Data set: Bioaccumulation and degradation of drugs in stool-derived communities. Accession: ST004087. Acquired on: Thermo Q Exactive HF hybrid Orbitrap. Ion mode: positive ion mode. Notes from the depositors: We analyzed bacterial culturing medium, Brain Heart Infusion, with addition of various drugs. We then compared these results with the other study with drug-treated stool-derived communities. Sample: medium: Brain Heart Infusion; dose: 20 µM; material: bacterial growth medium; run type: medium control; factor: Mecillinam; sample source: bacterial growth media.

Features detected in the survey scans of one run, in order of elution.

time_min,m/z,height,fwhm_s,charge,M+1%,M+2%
2.07,101.071,6.0e5,15,-,-,-
2.07,684.372,5.0e5,2,-,-,-
2.07,324.145,4.8e5,2,-,-,-
2.07,126.066,4.2e5,2,-,-,-
2.07,301.248,4.0e5,2,-,-,-
2.07,435.260,4.0e5,3,-,-,-
2.07,240.123,4.0e5,2,-,-,-
2.07,243.080,3.4e5,4,-,-,-
2.07,436.220,3.3e5,2,-,-,-
2.08,140.071,2.9e6,3,-,-,-
2.08,282.192,1.3e6,2,-,-,-
2.08,151.087,1.1e6,3,-,-,-
2.08,415.292,8.8e5,4,-,-,-
2.08,359.208,7.9e5,2,-,-,-
2.08,154.109,6.2e5,2,-,-,-
2.08,273.144,5.9e5,3,-,-,-
2.08,678.419,5.2e5,3,1,36,-
2.08,174.113,5.0e5,4,-,-,-
2.08,411.224,4.6e5,4,-,-,-
2.08,157.097,4.5e5,3,-,-,-
2.08,316.187,4.1e5,5,-,-,-
2.08,429.235,3.8e5,7,-,-,-
2.08,352.166,3.8e5,2,-,-,-
2.08,171.113,3.2e6,2,-,-,-
2.08,377.146,2.3e6,2,1,19,-
2.08,113.071,1.8e6,3,-,-,-
2.08,210.113,1.6e6,2,-,-,-
2.08,155.118,1.3e6,2,-,-,-
2.08,239.085,1.2e6,2,-,-,-
2.08,238.119,9.0e5,2,-,-,-
2.08,107.071,8.3e5,29,-,-,-
2.08,532.313,8.1e5,2,1,27,-
2.08,106.087,8.1e5,2,-,-,-
2.08,414.224,7.8e5,2,-,-,-
2.08,172.108,5.9e5,3,-,-,-
2.08,408.249,4.7e5,5,-,-,-
2.08,150.066,4.3e5,2,-,-,-
2.08,288.101,3.9e5,2,-,-,-
2.08,126.091,3.4e5,2,-,-,-
2.08,232.129,3.4e5,2,-,-,-
2.09,314.092,3.8e6,2,1,13,-
2.09,273.127,2.8e6,3,1,14,-
2.09,319.165,1.5e6,3,1,23,-
2.09,172.097,1.4e6,3,-,-,-
2.09,143.118,9.6e5,3,-,-,-
2.09,270.218,8.7e5,2,-,-,-
2.09,285.155,6.5e5,2,-,-,-
2.09,708.429,5.7e5,2,-,-,-
2.09,459.264,5.4e5,2,-,-,-
2.10,231.117,2.4e6,9,-,-,-
2.10,388.292,1.5e6,3,1,26,-
2.10,176.128,1.3e6,2,-,-,-
2.10,337.223,9.2e5,3,-,-,-
2.10,218.139,7.2e5,2,-,-,-
2.10,90.092,5.9e5,3,-,-,-
2.10,280.166,5.2e5,3,-,-,-
2.10,244.129,3.9e5,2,-,-,-
2.10,485.345,4.1e6,2,1,26,-
2.10,215.139,1.4e6,2,-,-,-
2.10,326.153,1.4e6,2,-,-,-
2.10,252.182,1.4e6,2,-,-,-
2.10,199.144,1.4e6,4,-,-,-
2.10,159.113,1.2e6,3,-,-,-
2.10,147.076,1.0e6,2,-,-,-
2.10,449.274,9.1e5,3,-,-,-
2.10,301.223,8.5e5,2,-,-,-
2.10,447.260,8.5e5,6,-,-,-
2.10,226.155,7.8e5,2,-,-,-
2.10,247.129,6.9e5,5,-,-,-
2.10,215.085,6.2e5,2,-,-,-
2.10,154.098,5.9e5,2,-,-,-
2.10,205.097,5.7e5,2,-,-,-
2.10,643.382,5.6e5,2,-,-,-
2.10,355.187,5.4e5,6,-,-,-
2.10,400.292,4.0e5,6,-,-,-
2.10,327.141,3.5e5,3,-,-,-
2.11,269.088,4.3e6,3,1,14,-
2.11,407.239,3.0e6,4,1,20,-
2.11,564.351,2.4e6,2,1,25,-
2.11,213.087,1.2e6,4,-,-,-
2.11,673.319,8.1e5,4,-,-,-
2.11,385.209,4.1e5,10,-,-,-
2.12,503.200,2.1e6,2,1,28,-
2.12,443.250,1.4e6,2,1,46,-
2.12,256.202,1.3e6,2,-,-,-
2.12,314.179,5.7e5,3,-,-,-
2.12,134.118,4.0e5,3,-,-,-
2.12,110.071,2.7e6,2,-,-,-
2.12,257.101,2.1e6,2,-,-,-
2.12,562.335,2.1e6,2,1,37,-
2.12,576.350,1.3e6,2,-,-,-
2.12,82.054,1.1e6,2,-,-,-
2.12,207.124,7.8e5,3,-,-,-
2.12,249.160,5.2e5,4,-,-,-
2.12,465.247,4.5e5,2,-,-,-
2.12,81.046,4.0e5,3,-,-,-
2.12,69.706,4.0e5,4,-,-,-
2.12,217.108,3.9e5,5,-,-,-
2.12,154.074,3.3e5,4,-,-,-
2.13,238.191,3.1e6,2,-,-,-
2.13,300.155,2.3e6,3,-,-,-
2.13,234.112,2.1e6,2,-,-,-
2.13,694.415,1.3e6,2,-,-,-
2.13,649.331,1.2e6,4,1,35,-
2.13,150.077,1.1e6,2,-,-,-
2.13,386.276,9.6e5,3,-,-,-
2.13,350.207,9.5e5,2,-,-,-
2.13,674.322,7.7e5,2,-,-,-
2.13,287.171,7.2e5,2,-,-,-
2.13,69.705,7.0e5,3,-,-,-
2.13,185.092,6.6e5,4,-,-,-
2.13,394.235,5.5e5,5,-,-,-
2.13,196.116,5.2e5,5,-,-,-
2.13,82.052,4.6e5,2,-,-,-
2.13,210.124,3.9e5,5,-,-,-
2.13,419.315,3.3e5,4,-,-,-
2.14,357.228,4.5e6,2,1,16,-
2.14,195.161,3.2e6,2,-,-,-
2.14,169.097,2.7e6,3,-,-,-
2.14,344.182,1.8e6,2,-,-,-
2.14,207.113,1.2e6,3,-,-,-
2.14,233.103,1.1e6,2,-,-,-
2.14,790.413,8.7e5,7,1,51,-
2.14,544.313,8.0e5,2,-,-,-
2.14,431.232,7.6e5,5,-,-,-
2.14,137.071,7.4e5,3,-,-,-
2.14,226.118,6.2e5,2,-,-,-
2.14,665.306,5.3e5,2,-,-,-
2.15,304.177,3.7e6,2,-,-,-
2.15,83.050,3.2e6,2,-,-,-
2.15,324.146,3.1e6,2,-,-,-
2.15,297.127,2.5e6,3,-,-,-
2.15,224.176,2.5e6,2,-,-,-
2.15,528.248,1.5e6,2,1,23,-
2.15,67.547,7.6e5,3,-,-,-
2.15,273.145,7.0e5,2,-,-,-
2.15,67.548,6.1e5,3,-,-,-
2.15,364.223,5.3e5,2,-,-,-
2.15,396.224,4.8e5,2,-,-,-
2.15,266.102,4.3e5,2,-,-,-
2.15,118.098,7.8e5,2,-,-,-
2.15,680.398,6.8e5,3,-,-,-
2.15,102.092,5.5e5,3,-,-,-
2.15,497.345,5.1e5,3,-,-,-
2.15,172.097,4.4e5,2,-,-,-
2.16,304.166,1.8e6,2,-,-,-
2.16,294.167,1.4e6,2,-,-,-
2.16,479.287,7.5e5,3,-,-,-
2.16,413.276,7.1e5,5,-,-,-
2.16,754.450,6.7e5,4,-,-,-
2.16,346.161,6.7e5,2,-,-,-
2.16,271.140,3.8e5,5,-,-,-
2.16,414.188,3.7e5,5,-,-,-
2.17,229.097,4.6e6,3,1,16,-
2.17,293.172,2.5e6,2,-,-,-
2.17,235.057,2.0e6,1,-,-,-
2.17,329.227,1.8e6,7,-,-,-
2.17,76.076,1.1e6,3,-,-,-
2.17,335.044,1.1e6,5,-,-,-
2.17,202.155,1.0e6,3,-,-,-
2.17,117.102,9.8e5,2,-,-,-
2.17,513.269,8.6e5,2,-,-,-
2.17,550.335,8.1e5,2,-,-,-
2.17,549.340,7.8e5,3,-,-,-
2.17,214.107,7.6e5,3,-,-,-
2.17,374.276,7.0e5,3,-,-,-
2.17,273.074,6.2e5,2,-,-,-
2.17,673.403,6.2e5,4,-,-,-
2.17,507.209,3.7e5,4,-,-,-
2.17,195.113,4.5e6,6,-,-,-
2.17,725.399,3.7e6,2,1,40,-
2.17,524.345,2.4e6,3,1,33,-
2.17,229.155,1.3e6,4,-,-,-
2.17,158.096,6.9e5,2,-,-,-
2.17,292.118,4.2e5,2,-,-,-
2.17,122.820,3.3e5,3,-,-,-
2.18,631.320,3.1e6,2,-,-,-
2.18,386.169,2.6e6,2,-,-,-
2.18,581.366,1.6e6,3,1,34,-
2.18,657.397,1.4e6,2,1,41,-
2.18,126.066,1.1e6,3,-,-,-
2.18,422.240,9.3e5,2,-,-,-
2.19,276.171,3.9e6,2,-,-,-
2.19,393.236,3.4e6,2,-,-,-
2.19,221.103,2.7e6,2,-,-,-
2.19,360.195,2.6e6,8,1,19,-
2.19,638.387,2.0e6,2,-,-,-
2.19,326.171,1.3e6,6,-,-,-
2.19,173.129,1.3e6,3,-,-,-
2.19,282.156,1.3e6,3,-,-,-
2.19,399.260,1.1e6,5,-,-,-
2.19,602.366,1.1e6,3,-,-,-
2.19,433.245,1.0e6,3,1,38,-
2.19,225.160,9.6e5,3,-,-,-
2.19,315.192,9.5e5,3,-,-,-
2.19,732.466,5.7e5,2,-,-,-
2.19,220.108,5.2e5,3,-,-,-
2.19,401.276,5.1e5,4,-,-,-
2.19,60.546,4.8e5,3,-,-,-
2.19,253.154,4.7e5,5,-,-,-
